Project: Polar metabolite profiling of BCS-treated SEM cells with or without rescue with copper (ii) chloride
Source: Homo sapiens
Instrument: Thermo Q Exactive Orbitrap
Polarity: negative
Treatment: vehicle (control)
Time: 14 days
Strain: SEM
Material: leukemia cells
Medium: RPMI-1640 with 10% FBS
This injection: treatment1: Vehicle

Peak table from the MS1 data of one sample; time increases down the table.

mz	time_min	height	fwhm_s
183.012	12.39	1.2e5	237
458.903	12.41	1.5e6	24
175.025	12.42	1.2e6	11
213.982	12.42	4.3e5	21
198.060	12.42	3.8e5	14
219.969	12.42	3.5e5	17
286.919	12.42	2.3e5	28
226.018	12.42	1.8e5	21
108.992	12.42	1.2e5	12
124.994	12.42	1.2e5	14
154.047	12.42	1.1e5	12
152.989	12.44	1.2e6	18
198.986	12.44	5.5e5	17
110.991	12.44	4.9e5	15
108.004	12.44	3.7e5	15
136.994	12.44	2.6e5	15
138.986	12.44	1.9e5	15
135.986	12.44	1.6e5	17
168.984	12.44	1.5e5	17
504.946	12.44	1.5e5	14
239.020	12.46	2.6e5	14
297.912	12.46	2.1e5	17
402.011	12.46	1.2e5	16
253.035	12.46	1.2e5	14
197.999	12.47	2.6e5	15
525.929	12.47	1.4e5	13
503.960	12.47	1.2e5	8
481.977	12.49	1.9e6	15
251.470	12.49	8.2e5	11
199.991	12.49	8.0e5	17
197.978	12.49	6.9e5	15
503.946	12.49	5.4e5	14
122.991	12.49	4.3e5	15
197.912	12.49	4.0e5	18
151.994	12.49	3.4e5	15
198.002	12.49	1.8e5	15
198.064	12.49	1.7e5	8
260.475	12.49	1.5e5	10
280.983	12.49	1.4e5	50
521.957	12.49	1.0e5	14
